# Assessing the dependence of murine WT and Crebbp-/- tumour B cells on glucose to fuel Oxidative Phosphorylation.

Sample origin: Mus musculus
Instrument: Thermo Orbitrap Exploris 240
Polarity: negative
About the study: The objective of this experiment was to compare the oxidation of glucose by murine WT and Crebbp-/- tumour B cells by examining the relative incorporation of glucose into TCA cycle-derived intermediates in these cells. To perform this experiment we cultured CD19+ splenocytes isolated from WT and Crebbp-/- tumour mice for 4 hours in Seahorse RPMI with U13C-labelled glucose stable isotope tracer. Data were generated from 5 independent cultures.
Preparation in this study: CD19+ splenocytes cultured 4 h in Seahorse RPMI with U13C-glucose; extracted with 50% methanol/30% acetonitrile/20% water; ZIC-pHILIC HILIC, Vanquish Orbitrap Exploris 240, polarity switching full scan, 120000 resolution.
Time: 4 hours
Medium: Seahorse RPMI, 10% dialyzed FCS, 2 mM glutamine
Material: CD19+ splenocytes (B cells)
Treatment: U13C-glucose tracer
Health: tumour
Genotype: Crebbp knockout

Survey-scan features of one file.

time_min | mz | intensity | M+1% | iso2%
7.81 | 854.286 | 5.1e4 | - | -
7.81 | 327.013 | 5.0e4 | - | -
7.81 | 664.118 | 5.0e4 | - | -
7.81 | 125.036 | 4.9e4 | - | -
7.81 | 591.052 | 4.1e4 | - | -
7.81 | 706.152 | 3.8e4 | - | -
7.81 | 778.326 | 3.8e4 | - | -
7.81 | 230.039 | 3.8e4 | - | -
7.83 | 481.164 | 6.0e5 | 15 | -
7.83 | 127.051 | 5.3e5 | 5 | -
7.83 | 475.147 | 3.6e5 | 14 | -
7.83 | 329.087 | 1.9e5 | - | -
7.83 | 146.059 | 1.6e5 | - | -
7.83 | 686.235 | 1.2e5 | - | -
7.83 | 109.041 | 7.6e4 | - | -
7.83 | 314.110 | 6.9e4 | - | -
7.83 | 540.176 | 6.2e4 | - | -
7.83 | 150.079 | 5.1e4 | - | -
7.83 | 126.020 | 5.0e4 | - | -
7.83 | 476.109 | 3.9e4 | - | -
7.83 | 203.021 | 3.8e4 | - | -
7.84 | 116.929 | 2.4e5 | - | -
7.84 | 345.023 | 1.4e5 | - | -
7.84 | 265.021 | 8.6e4 | - | -
7.84 | 182.987 | 7.4e4 | - | -
7.84 | 320.031 | 5.6e4 | - | -
7.84 | 243.039 | 4.7e4 | - | -
7.86 | 423.001 | 7.3e4 | - | -
7.87 | 467.148 | 2.8e5 | 13 | -
7.87 | 461.131 | 1.3e5 | - | -
7.87 | 519.124 | 1.1e5 | 40 | -
7.87 | 445.154 | 9.9e4 | - | -
7.87 | 678.236 | 9.6e4 | - | -
7.87 | 315.071 | 8.2e4 | - | -
7.87 | 629.183 | 6.7e4 | - | -
7.87 | 721.273 | 6.1e4 | - | -
7.87 | 106.041 | 6.1e4 | - | -
7.87 | 672.219 | 5.9e4 | - | -
7.87 | 635.200 | 5.5e4 | - | -
7.89 | 73.030 | 5.4e5 | - | -
7.89 | 277.115 | 3.5e5 | 8 | -
7.89 | 510.185 | 2.9e5 | 18 | -
7.89 | 514.107 | 2.3e5 | 16 | 14
7.89 | 725.195 | 6.5e4 | - | -
7.89 | 492.125 | 6.4e4 | - | -
7.89 | 682.158 | 4.7e4 | - | -
7.89 | 201.071 | 4.6e4 | - | -
7.89 | 487.178 | 4.5e4 | - | -
7.89 | 730.212 | 4.0e4 | - | -
7.90 | 342.134 | 7.8e5 | 12 | 6
7.90 | 113.036 | 7.4e5 | 5 | -
7.90 | 114.020 | 3.4e5 | - | -
7.90 | 557.144 | 2.5e5 | 21 | 12
7.90 | 453.133 | 1.5e5 | - | -
7.90 | 349.066 | 1.2e5 | - | -
7.90 | 315.062 | 9.7e4 | - | -
7.90 | 424.033 | 8.0e4 | - | -
7.90 | 447.116 | 7.6e4 | - | -
7.90 | 664.221 | 5.9e4 | - | -
7.90 | 347.053 | 5.4e4 | - | -
7.90 | 668.143 | 4.8e4 | - | -
7.92 | 285.082 | 5.6e5 | 12 | -
7.92 | 195.051 | 1.9e5 | - | -
7.92 | 562.160 | 1.3e5 | 34 | -
7.92 | 263.100 | 1.3e5 | - | -
7.92 | 505.108 | 9.5e4 | - | -
7.92 | 321.079 | 9.3e4 | - | -
7.92 | 132.043 | 8.0e4 | - | -
7.92 | 711.179 | 5.4e4 | - | -
7.92 | 301.047 | 5.3e4 | - | -
7.92 | 439.117 | 4.9e4 | - | -
7.92 | 698.136 | 4.8e4 | - | -
7.92 | 693.119 | 4.5e4 | - | -
7.92 | 431.138 | 4.1e4 | - | -
7.93 | 194.906 | 7.0e5 | - | -
7.93 | 96.970 | 4.7e5 | - | -
7.93 | 153.028 | 1.9e5 | - | -
7.93 | 350.069 | 1.7e5 | - | -
7.93 | 500.091 | 1.4e5 | - | -
7.93 | 496.169 | 1.1e5 | - | -
7.93 | 473.163 | 5.2e4 | - | -
7.93 | 478.109 | 4.2e4 | - | -
7.95 | 305.011 | 8.2e5 | - | -
7.95 | 187.004 | 9.2e4 | - | -
7.95 | 553.222 | 8.5e4 | - | -
7.95 | 306.011 | 8.3e4 | - | -
7.95 | 307.064 | 6.2e4 | - | -
7.95 | 307.008 | 6.2e4 | - | -
7.95 | 331.008 | 4.9e4 | - | -
7.95 | 300.081 | 4.2e4 | - | -
7.96 | 320.090 | 1.6e5 | - | -
7.96 | 193.021 | 9.9e4 | - | -
7.96 | 382.989 | 8.7e4 | - | -
7.96 | 341.109 | 6.6e4 | - | -
7.96 | 373.054 | 6.2e4 | - | -
7.96 | 175.061 | 4.4e4 | - | -
7.98 | 368.038 | 1.3e5 | - | -
7.98 | 226.996 | 4.8e4 | - | -
7.98 | 342.072 | 3.8e4 | - | -
7.99 | 174.955 | 4.3e4 | - | -
8.01 | 172.958 | 6.2e5 | - | -
8.01 | 667.119 | 3.4e5 | 21 | 13
8.01 | 154.947 | 1.1e5 | - | -
8.01 | 232.925 | 1.1e5 | - | -
8.01 | 540.054 | 6.9e4 | - | -
8.01 | 235.954 | 6.6e4 | - | -
8.01 | 173.957 | 6.0e4 | - | -
8.01 | 411.089 | 4.8e4 | - | -
8.03 | 662.102 | 3.5e5 | 28 | 26
8.03 | 206.047 | 1.6e5 | - | -
8.03 | 672.135 | 1.1e5 | 32 | -
8.03 | 653.140 | 1.1e5 | 23 | -
8.03 | 321.130 | 1.1e5 | - | -
8.03 | 377.142 | 1.0e5 | - | -
8.03 | 221.077 | 9.5e4 | - | -
8.03 | 306.063 | 6.8e4 | - | -
8.03 | 276.932 | 6.8e4 | - | -
8.03 | 208.935 | 6.6e4 | - | -
8.03 | 76.519 | 5.7e4 | - | -
8.03 | 545.071 | 5.4e4 | - | -
8.03 | 355.098 | 4.0e4 | - | -
8.04 | 272.883 | 1.1e5 | - | -
8.04 | 195.906 | 8.3e4 | - | -
8.04 | 306.086 | 6.1e4 | - | -
8.04 | 258.921 | 4.9e4 | - | -
8.04 | 322.091 | 4.5e4 | - | -
8.04 | 666.115 | 4.4e4 | - | -
8.04 | 561.128 | 4.1e4 | - | -
8.04 | 83.025 | 3.8e4 | - | -
8.04 | 217.072 | 3.7e4 | - | -
8.06 | 539.146 | 2.3e5 | 22 | -
8.06 | 324.094 | 1.9e5 | 11 | -
8.06 | 350.040 | 1.5e5 | - | -
8.06 | 152.535 | 1.4e5 | - | -
8.06 | 344.023 | 1.1e5 | - | -
8.06 | 250.037 | 6.2e4 | - | -
8.06 | 410.050 | 5.6e4 | - | -
8.06 | 658.157 | 4.9e4 | - | -
8.06 | 406.002 | 4.1e4 | - | -
8.07 | 517.164 | 3.6e5 | 22 | 10
8.07 | 311.093 | 3.6e5 | - | -
8.07 | 613.160 | 3.4e5 | 24 | -
8.07 | 635.143 | 2.1e5 | 29 | -
8.07 | 304.061 | 2.0e5 | - | -
8.07 | 272.089 | 1.3e5 | - | -
8.07 | 657.125 | 7.0e4 | - | -
8.07 | 824.249 | 6.6e4 | - | -
8.07 | 76.520 | 6.5e4 | - | -
8.07 | 488.027 | 6.2e4 | - | -
8.07 | 333.124 | 5.4e4 | - | -
8.07 | 288.066 | 5.2e4 | - | -
8.07 | 310.090 | 5.1e4 | - | -
8.07 | 846.231 | 5.0e4 | - | -
8.07 | 327.104 | 4.1e4 | - | -
8.07 | 201.040 | 4.0e4 | - | -
8.07 | 431.091 | 3.8e4 | - | -
8.09 | 165.019 | 6.7e5 | 10 | -
8.09 | 344.032 | 6.2e4 | - | -
8.09 | 446.091 | 5.6e4 | - | -
8.09 | 337.083 | 4.3e4 | - | -
8.10 | 103.999 | 3.0e5 | - | -
8.10 | 321.087 | 2.8e5 | - | -
8.10 | 307.075 | 1.6e5 | - | -
8.10 | 379.116 | 1.3e5 | - | -
8.10 | 99.045 | 1.3e5 | - | -
8.10 | 208.020 | 9.2e4 | - | -
8.10 | 314.097 | 4.8e4 | - | -
8.10 | 241.996 | 4.6e4 | - | -
8.10 | 728.252 | 4.2e4 | - | -
8.12 | 149.056 | 3.8e5 | - | -
8.12 | 320.011 | 3.8e5 | - | -
8.12 | 382.550 | 8.5e4 | - | -
8.12 | 708.182 | 6.2e4 | - | -
8.12 | 170.046 | 4.3e4 | - | -
8.13 | 191.020 | 6.6e5 | 8 | -
8.13 | 147.030 | 5.4e5 | - | -
8.13 | 475.111 | 2.3e5 | - | -
8.13 | 209.030 | 1.8e5 | - | -
8.13 | 305.045 | 1.7e5 | - | -
8.13 | 146.041 | 1.0e5 | - | -
8.13 | 121.041 | 7.5e4 | - | -
8.13 | 186.026 | 7.4e4 | - | -
8.13 | 169.031 | 7.1e4 | - | -
8.13 | 184.002 | 6.6e4 | - | -
8.13 | 146.039 | 5.1e4 | - | -
8.13 | 453.136 | 4.7e4 | - | -
8.13 | 515.091 | 4.6e4 | - | -
8.15 | 146.042 | 2.2e5 | - | -
8.15 | 231.062 | 1.9e5 | - | -
8.15 | 497.093 | 1.9e5 | 21 | -
8.15 | 397.988 | 1.4e5 | - | -
8.15 | 766.108 | 1.1e5 | - | -
8.15 | 491.076 | 9.2e4 | - | -
8.15 | 390.981 | 4.9e4 | - | -
8.15 | 170.035 | 4.6e4 | - | -
8.15 | 493.109 | 4.3e4 | - | -
8.15 | 809.155 | 4.2e4 | - | -
8.16 | 74.025 | 7.6e5 | 4 | -
8.16 | 104.035 | 5.3e5 | - | -
8.16 | 146.050 | 2.2e5 | - | -
